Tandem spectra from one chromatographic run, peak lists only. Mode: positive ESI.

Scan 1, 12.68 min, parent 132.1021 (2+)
vs [> 60 %]: 86.0971
m [5–25 %]: 69.0708
w [≤ 5 %]: 58.9316, 60.0453, 64.4100, 72.0454, 75.4807, 77.9389, 78.7069, 78.8514, 78.9317, 78.9418, 79.0051, 79.0599, 82.3670, 85.0294, 86.0614, 86.2693, 86.4343, 90.0560, 94.6058, 107.8696, 132.1021

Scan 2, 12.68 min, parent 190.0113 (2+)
vs [> 60 %]: 190.0111
m [5–25 %]: 58.9321, 64.2921, 64.4106, 72.5788, 72.6457, 72.6856, 75.6951, 75.7179, 75.7514, 75.7708, 75.8349, 77.9382, 79.0216, 79.0457, 82.5980, 82.6529, 82.7737, 86.3678, 86.3892, 86.3955, 116.0715, 121.7785, 132.3769, 149.0239, 154.3961, 154.4115, 184.4725

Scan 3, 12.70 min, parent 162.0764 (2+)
vs [> 60 %]: 97.0290, 144.0657, 162.0759
s [25–60 %]: 96.0449, 115.0391, 127.0393
m [5–25 %]: 60.0454, 69.0344, 70.6928, 72.0451, 72.2171, 77.9385, 78.5567, 78.5674, 78.6330, 78.6767, 82.0995, 82.1062, 82.1362, 82.1750, 84.0452, 85.0294, 85.9436, 85.9555, 126.0555, 142.7647, 145.0491, 184.4793

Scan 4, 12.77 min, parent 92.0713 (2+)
vs [> 60 %]: 74.0608
s [25–60 %]: 92.0714
m [5–25 %]: 58.9301, 69.9168, 69.9441, 70.0490, 70.0735, 72.8297, 72.8890, 72.9124, 73.0010, 73.0124, 75.9560, 76.0487, 76.1374, 76.1427, 76.1649, 77.9358, 79.4427, 79.4864, 79.4923, 79.5163, 82.9256, 83.0614, 86.9382, 95.1023, 95.3550, 107.8719

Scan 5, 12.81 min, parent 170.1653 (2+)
vs [> 60 %]: 170.1653
m [5–25 %]: 55.0551, 71.0611, 88.0875
w [≤ 5 %]: 64.4113, 69.8227, 72.5437, 72.6237, 75.6598, 75.8178, 75.8472, 78.9812, 78.9857, 79.0703, 79.1539, 79.1807, 79.2078, 82.5168, 82.7393, 83.0860, 86.4879, 86.5798, 94.7456, 99.3923, 107.8731, 132.3888, 154.4003, 185.1751

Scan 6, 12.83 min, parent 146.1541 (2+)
vs [> 60 %]: 146.1540
m [5–25 %]: 60.0817, 69.0707
w [≤ 5 %]: 58.9247, 67.3248, 73.0021, 73.0238, 73.0281, 73.0512, 76.1656, 76.1900, 76.1950, 79.5095, 79.5144, 79.5191, 79.5456, 83.0766, 83.1174, 86.3471, 86.9409, 87.0811, 91.0019, 91.0339, 95.4177, 96.2106, 107.8586, 132.9789, 137.3549

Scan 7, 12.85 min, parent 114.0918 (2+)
vs [> 60 %]: 114.0917
m [5–25 %]: 69.0708, 79.0550, 96.0813
w [≤ 5 %]: 56.4189, 65.4814, 67.9043, 69.9995, 70.0044, 70.0662, 70.6862, 72.6226, 72.9493, 73.0506, 73.0570, 76.1096, 79.4305, 79.4870, 79.5055, 82.9900, 82.9964, 86.8094, 95.2741, 97.0655, 107.3355, 107.8626, 121.7684, 134.0736

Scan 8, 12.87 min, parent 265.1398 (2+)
vs [> 60 %]: 70.0659, 265.1394
s [25–60 %]: 116.0709, 229.1184, 230.1020, 247.1289
m [5–25 %]: 72.0815, 98.0605, 114.0556, 193.0972, 211.1074, 212.0910
w [≤ 5 %]: 68.0500, 78.2025, 84.0814, 85.4708, 107.8686, 115.0871, 132.0658, 133.0977, 134.0815, 168.1026, 182.4934, 202.1058, 267.4197

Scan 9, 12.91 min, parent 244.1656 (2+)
vs [> 60 %]: 84.0814, 244.1656
m [5–25 %]: 56.0503, 70.0659, 101.1078, 116.0710, 129.1025, 147.1129, 226.1553, 227.1391
w [≤ 5 %]: 209.1285

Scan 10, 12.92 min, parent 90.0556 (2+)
vs [> 60 %]: 72.0815
s [25–60 %]: 90.0554
m [5–25 %]: 58.9337, 60.0453, 63.7809, 69.2152, 69.2487, 70.0655, 72.0572, 75.0590, 75.2503, 77.9424, 78.0139, 78.3555, 78.4195, 78.4590, 78.5421, 81.8745, 81.9852, 85.6073, 85.6359, 94.0698, 94.1566, 94.2687, 96.2235, 105.8771, 107.8758, 109.1820

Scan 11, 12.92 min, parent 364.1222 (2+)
vs [> 60 %]: 364.1212
m [5–25 %]: 143.0316, 244.0792
w [≤ 5 %]: 78.3167, 78.3217, 124.0369, 210.3262, 218.6451

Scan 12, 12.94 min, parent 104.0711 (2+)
vs [> 60 %]: 86.0608, 87.0448, 104.0713
s [25–60 %]: 58.0660, 69.7665, 75.8326, 75.8626, 79.1613
m [5–25 %]: 64.4157, 69.8099, 72.6215, 72.6852, 72.6894, 72.7046, 72.7233, 72.7328, 72.7508, 75.6847, 75.8819, 79.1664, 79.1927, 79.1983, 86.5308, 86.5606, 94.8689, 94.9640, 99.6545, 107.8766

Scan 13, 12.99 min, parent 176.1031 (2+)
vs [> 60 %]: 159.0764
s [25–60 %]: 70.0659, 113.0713
m [5–25 %]: 115.0866, 116.0710, 176.1055
w [≤ 5 %]: 114.0557

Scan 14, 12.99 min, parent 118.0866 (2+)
vs [> 60 %]: 72.0815
m [5–25 %]: 55.0551, 56.0505, 100.0761, 101.0604, 118.0865
w [≤ 5 %]: 59.0498, 69.6505, 70.6911, 72.5827, 72.5882, 75.7038, 75.7096, 78.9801, 79.0184, 79.0303, 79.0371, 82.0662, 82.5815, 82.5880, 82.6101, 86.3772, 86.3844, 90.4114, 94.8069, 99.4874, 107.8703

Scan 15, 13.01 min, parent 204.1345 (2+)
vs [> 60 %]: 84.0814
s [25–60 %]: 129.1023, 204.1341
m [5–25 %]: 130.0863, 141.1024, 147.1127, 186.1240, 187.1089
w [≤ 5 %]: 75.4535, 101.1079, 121.7835, 169.0974

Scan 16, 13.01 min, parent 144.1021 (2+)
vs [> 60 %]: 144.1020
m [5–25 %]: 79.0549, 81.0706, 109.0650, 126.0914
w [≤ 5 %]: 75.0508, 75.1340, 78.3984, 78.4114, 78.4280, 78.4361, 78.5400, 81.9207, 81.9608, 82.0720, 85.6718, 85.6855, 85.7000, 85.7190, 85.7285, 86.3609, 89.7619, 94.0218, 94.0875, 98.0603, 98.7208, 127.0754, 132.6388

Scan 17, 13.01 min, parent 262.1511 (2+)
vs [> 60 %]: 262.1511
m [5–25 %]: 60.0453, 70.0659, 84.0450, 130.0609, 158.0924, 175.1190, 244.0938, 245.1237
w [≤ 5 %]: 60.0565, 72.0814, 77.9403, 78.1473, 78.1586, 84.0815, 85.5575, 85.5744, 85.7035, 89.5024, 98.5663, 112.0876, 115.0870, 116.0712, 133.0613, 182.3220, 227.0663, 227.1151, 244.1405

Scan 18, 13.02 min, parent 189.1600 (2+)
vs [> 60 %]: 100.0762, 189.1598
m [5–25 %]: 72.0451
w [≤ 5 %]: 58.0660, 72.3886, 75.5012, 107.8673, 131.8681, 153.8137, 172.1338

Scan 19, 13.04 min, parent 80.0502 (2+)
vs [> 60 %]: 80.0502
w [≤ 5 %]: 53.0395

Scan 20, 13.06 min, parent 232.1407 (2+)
vs [> 60 %]: 232.1404
s [25–60 %]: 70.0659
m [5–25 %]: 100.0512, 116.0711, 158.0925, 173.0918, 215.1142
w [≤ 5 %]: 60.0565, 71.0498, 72.0815, 73.0441, 76.1030, 76.1762, 79.4443, 79.4739, 79.5479, 83.0069, 86.3573, 107.8721, 112.0872, 115.0868, 155.0530, 172.1081, 175.1193, 197.1030, 198.0879, 219.7382, 237.5044

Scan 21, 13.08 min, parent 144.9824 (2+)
vs [> 60 %]: 121.9664
s [25–60 %]: 62.9299
m [5–25 %]: 128.1069, 144.9826
w [≤ 5 %]: 67.2371, 70.1165, 73.0244, 73.0426, 73.0471, 76.0932, 76.1701, 76.1837, 76.1888, 79.4358, 79.4893, 79.5236, 79.5316, 79.5370, 79.7208, 82.0740, 83.0898, 86.7966, 86.8056, 86.9091, 86.9316, 107.8733, 121.7789, 155.0096

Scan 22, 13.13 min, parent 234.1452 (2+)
vs [> 60 %]: 84.0815, 129.1025, 234.1451
s [25–60 %]: 144.9933, 147.1132
m [5–25 %]: 60.0453, 101.1080, 112.0739, 130.0864, 216.1346
w [≤ 5 %]: 56.0504, 70.0662, 73.0149, 73.0623, 76.0416, 79.3804, 86.7529, 86.9584, 96.2165, 107.8701, 171.1131, 198.1237, 199.1074, 217.1196

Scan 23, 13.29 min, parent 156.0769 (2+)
vs [> 60 %]: 110.0717
s [25–60 %]: 156.0770
m [5–25 %]: 82.0533, 83.0611, 93.0453, 95.0610
w [≤ 5 %]: 81.0455

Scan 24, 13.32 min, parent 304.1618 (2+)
vs [> 60 %]: 304.1601
s [25–60 %]: 70.0659
m [5–25 %]: 84.0451, 175.1190
w [≤ 5 %]: 56.0502, 60.0565, 71.0498, 72.0814, 73.0163, 76.1584, 84.0813, 86.8998, 102.0552, 110.6472, 111.1170, 112.0870, 115.0869, 116.0707, 130.0974, 154.0608, 158.0921, 172.0728, 226.1187, 227.1021, 245.1126, 269.1245, 286.1504, 287.1339

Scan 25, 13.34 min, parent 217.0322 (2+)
vs [> 60 %]: 217.0325
s [25–60 %]: 199.0210
m [5–25 %]: 53.9298, 54.1230, 64.4096, 72.8655, 72.8885, 72.9464, 73.1431, 76.0855, 76.1103, 79.4155, 83.0185, 91.0200, 95.2920, 110.5302, 116.2919, 116.4085, 137.2853, 155.0330, 155.0704, 159.0511, 173.0831

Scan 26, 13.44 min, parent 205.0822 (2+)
vs [> 60 %]: 84.0451, 130.0500, 148.0607, 170.0449
m [5–25 %]: 69.9987, 72.9432, 79.4232, 79.5286, 82.9895, 84.0815, 85.0845, 86.8067, 102.0552, 141.0656, 159.0768, 187.0711, 205.0825
w [≤ 5 %]: 56.0502, 67.3069, 76.0515, 76.0778, 76.0819, 76.1530, 79.3952, 79.5040, 79.5225, 86.3607, 154.9525

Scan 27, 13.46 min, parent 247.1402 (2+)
vs [> 60 %]: 70.0660, 247.1403
m [5–25 %]: 115.0869, 116.0710, 132.0770, 133.0974, 158.0925, 159.0775, 202.1186, 229.1296
w [≤ 5 %]: 69.0453, 72.0815, 75.7969, 75.8061, 79.0743, 79.0989, 79.1377, 82.6529, 86.3560, 114.0666, 115.0505, 124.0876, 142.0865, 154.9065

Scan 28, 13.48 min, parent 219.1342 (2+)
vs [> 60 %]: 84.0814, 130.0864
s [25–60 %]: 219.1341
m [5–25 %]: 79.4465, 173.1282
w [≤ 5 %]: 56.0505, 70.0169, 72.9645, 76.1022, 76.1307, 79.4520, 83.0169, 83.0226, 83.0488, 86.8331, 86.8395, 95.2991, 96.2220, 100.0045, 105.0769, 122.8066, 156.1024

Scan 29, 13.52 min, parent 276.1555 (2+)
vs [> 60 %]: 84.0815, 258.1450, 276.1555
s [25–60 %]: 84.0451, 129.1025
m [5–25 %]: 56.0503, 101.1076, 130.0866, 147.1128, 222.1238, 240.1340
w [≤ 5 %]: 102.0556, 157.0971, 195.1128, 241.1183

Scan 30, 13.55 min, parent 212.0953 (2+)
vs [> 60 %]: 212.0952
m [5–25 %]: 58.0660
w [≤ 5 %]: 59.0500, 70.0658, 72.0815, 88.0764, 90.0920, 97.0290, 123.0113, 168.0687

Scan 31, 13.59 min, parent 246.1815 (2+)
vs [> 60 %]: 246.1814
m [5–25 %]: 72.0817, 84.0814, 112.1127, 146.1649, 229.1547
w [≤ 5 %]: 55.0551, 58.0660, 58.9286, 70.0662, 77.9347, 78.6798, 78.7553, 78.7605, 78.7792, 86.0786, 86.0840, 86.0987, 86.1159, 90.1346, 100.0395, 101.0241, 107.8639, 129.1389, 133.1397, 154.0871, 172.0973, 189.1240

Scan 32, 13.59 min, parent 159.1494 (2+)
vs [> 60 %]: 86.0971, 142.1228, 159.1492
s [25–60 %]: 72.0816
m [5–25 %]: 69.0706, 70.0657
w [≤ 5 %]: 57.0344, 72.5734, 75.6961, 75.7141, 75.7275, 75.7419, 75.7688, 77.9385, 79.0086, 79.0889, 79.0973, 79.1183, 82.6547, 86.0607, 86.3576, 86.3634, 86.4529, 96.2198, 103.1229, 107.8724, 113.0715, 154.4075

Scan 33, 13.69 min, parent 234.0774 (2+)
vs [> 60 %]: 144.9932, 234.0772
m [5–25 %]: 84.0815, 112.0735, 129.1019, 217.1068
w [≤ 5 %]: 69.6973, 72.6103, 72.6323, 75.7262, 75.7565, 75.7763, 75.8010, 75.8767, 77.9369, 79.0825, 79.0868, 79.0978, 79.1080, 79.1346, 82.6219, 82.6368, 86.3569, 86.4317, 86.4906, 94.8436, 96.2179, 99.6791

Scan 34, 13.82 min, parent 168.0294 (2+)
vs [> 60 %]: 168.0294
s [25–60 %]: 140.0344
m [5–25 %]: 94.0294
w [≤ 5 %]: 56.0504, 66.0346, 67.1847, 69.8629, 70.6907, 72.8979, 72.9205, 72.9280, 76.0240, 76.0528, 76.0659, 79.3660, 79.3707, 79.4106, 82.9335, 82.9671, 82.9812, 86.7469, 86.7828, 86.7929, 90.8300, 107.8726, 122.0238, 133.9518, 154.8781

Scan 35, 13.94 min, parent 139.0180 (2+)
vs [> 60 %]: 56.9657
s [25–60 %]: 69.6929, 75.7389, 77.9323, 79.1302, 79.2250, 79.2481, 82.6202, 82.7366, 86.3530, 86.3860, 86.5926, 99.5189, 154.7562
m [5–25 %]: 58.0583, 58.9287, 64.4088, 69.6873, 72.7552, 77.7491, 79.1479, 79.1569, 82.5619, 95.0082, 115.1764, 132.6756

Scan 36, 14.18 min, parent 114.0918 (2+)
vs [> 60 %]: 114.0917
m [5–25 %]: 79.0548, 96.0812
w [≤ 5 %]: 55.0551, 69.0705, 69.8665, 72.8095, 72.8313, 72.8355, 72.9149, 75.9382, 75.9559, 77.9372, 79.2771, 79.2914, 79.3021, 79.3067, 79.3700, 82.8368, 82.8627, 82.8683, 86.3564, 86.6419, 86.6755, 86.7531, 90.7207, 90.7442, 99.8131

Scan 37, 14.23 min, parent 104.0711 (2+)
vs [> 60 %]: 86.0608, 104.0712
s [25–60 %]: 58.0661, 68.0504, 79.3581, 87.0450
m [5–25 %]: 55.7029, 67.1795, 69.9222, 69.9364, 69.9407, 69.9780, 72.7839, 72.8588, 72.8664, 72.8814, 72.8912, 72.9259, 75.9471, 76.0002, 76.0166, 76.0271, 79.2475, 79.3408, 79.3632, 86.6537, 86.7443, 107.8779

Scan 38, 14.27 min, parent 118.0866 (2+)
vs [> 60 %]: 72.0816
m [5–25 %]: 55.0552, 118.0869
w [≤ 5 %]: 54.1262, 67.0627, 67.2205, 70.6928, 72.8961, 72.9001, 73.0285, 75.9697, 86.3594, 90.8354, 94.6718, 95.3370, 101.0602, 107.8759, 121.7825, 132.7176

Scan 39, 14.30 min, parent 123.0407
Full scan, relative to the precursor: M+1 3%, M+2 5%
vs [> 60 %]: 100.0248
m [5–25 %]: 77.9312, 82.0146, 107.8594, 118.0354

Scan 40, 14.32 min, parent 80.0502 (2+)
vs [> 60 %]: 80.0502
w [≤ 5 %]: 53.0395

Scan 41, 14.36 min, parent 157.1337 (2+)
vs [> 60 %]: 157.1336
m [5–25 %]: 55.0550, 85.0767
w [≤ 5 %]: 54.1278, 58.9358, 62.7494, 69.0867, 70.6960, 72.0359, 77.7607, 78.3865, 78.3916, 78.4322, 78.4502, 78.5391, 78.5668, 81.9087, 81.9636, 85.6159, 86.3631, 89.6979, 103.6240, 107.8785, 111.0751, 121.7802, 154.8661

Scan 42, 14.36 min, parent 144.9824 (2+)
vs [> 60 %]: 121.9664
s [25–60 %]: 62.9299, 72.0816, 128.1073
w [≤ 5 %]: 54.1268, 69.5071, 70.6977, 72.4339, 72.4736, 75.5448, 75.5494, 78.7350, 78.7614, 78.8471, 78.8653, 78.8703, 82.2706, 86.0608, 86.1882, 86.2045, 86.3627, 100.1777, 103.9564, 107.8817, 121.7874, 144.9821, 154.0316, 154.0475

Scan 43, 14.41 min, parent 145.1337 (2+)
vs [> 60 %]: 128.1072
s [25–60 %]: 72.0816, 145.1333
m [5–25 %]: 86.0608, 121.9666
w [≤ 5 %]: 58.9335, 72.7859, 75.5514, 77.9394, 79.2785, 79.3700, 79.3754, 79.5638, 96.2220, 107.8752, 154.8357, 154.8508

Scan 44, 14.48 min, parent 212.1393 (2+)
vs [> 60 %]: 195.1131
s [25–60 %]: 58.0660, 72.0816, 212.1402
m [5–25 %]: 70.0660, 88.0765, 90.0920, 98.0607, 123.0112, 125.0714, 168.0688
w [≤ 5 %]: 59.0501

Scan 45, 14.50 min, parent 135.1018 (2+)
vs [> 60 %]: 73.0656
s [25–60 %]: 76.0779
m [5–25 %]: 64.4188, 69.8707, 72.8279, 72.9187, 72.9504, 75.9874, 75.9955, 76.0035, 76.0105, 76.0267, 76.0726, 79.2619, 79.4001, 79.4143, 82.8489, 82.9723, 86.3649, 86.6266, 86.7177, 95.2620, 95.2902, 99.9947, 107.8877, 121.7905, 122.8018, 154.8578

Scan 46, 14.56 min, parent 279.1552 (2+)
vs [> 60 %]: 84.0815, 128.0708, 225.1234, 279.1552
m [5–25 %]: 56.0504, 81.0342, 82.0657, 96.0449, 98.0608, 130.0864, 147.1128, 149.0239, 164.1070, 243.1341, 261.1452
w [≤ 5 %]: 55.0552, 67.0551, 180.1022

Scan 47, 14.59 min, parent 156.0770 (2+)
vs [> 60 %]: 110.0717
s [25–60 %]: 156.0769
m [5–25 %]: 83.0610, 93.0454, 95.0608
w [≤ 5 %]: 56.0505, 82.0535

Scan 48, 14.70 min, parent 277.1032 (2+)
vs [> 60 %]: 84.0451, 259.0926
s [25–60 %]: 241.0822
m [5–25 %]: 56.0502, 102.0554, 130.0502, 148.0607, 195.0756, 213.0870
w [≤ 5 %]: 76.1567, 77.9444, 79.4212, 79.4392, 83.0117, 86.3655, 86.9040, 277.1021

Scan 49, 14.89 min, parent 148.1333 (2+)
vs [> 60 %]: 148.1333
m [5–25 %]: 55.0551, 58.0660, 73.0655, 76.0766, 84.0451, 102.0555, 130.0501
w [≤ 5 %]: 72.8699, 72.9911, 75.9449, 76.1296, 76.1349, 76.1573, 79.2658, 79.4305, 79.4751, 79.4801, 79.5042, 82.9389, 83.0516, 86.8692, 95.3454, 107.8828, 121.7861, 130.1226, 132.7769, 165.8936

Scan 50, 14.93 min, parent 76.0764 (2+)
vs [> 60 %]: 58.0660
m [5–25 %]: 76.0765

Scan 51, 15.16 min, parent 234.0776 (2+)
vs [> 60 %]: 144.9931, 234.0771
m [5–25 %]: 112.0735, 217.1072
w [≤ 5 %]: 69.9775, 72.9184, 72.9626, 76.0976, 79.3355, 79.3996, 79.4053, 79.4273, 79.4438, 82.8700, 83.0156, 83.0480, 86.3556, 86.7051, 86.7839, 96.2168, 100.0205, 107.8671, 132.6820, 132.7050, 154.4878, 167.9594, 173.5511, 182.8787

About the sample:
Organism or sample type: Homo sapiens
Mass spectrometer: Thermo Q Exactive HF hybrid Orbitrap
Run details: material: feces; clinical group: peanut allergic; allergic infant: Allergic 8 yrs; chromatography: HILIC; SeQuant ZIC-pHILIC (150 x 2.1 mm,5um)
Title: Stool global metabolite levels in peanut allergy (Part 2)
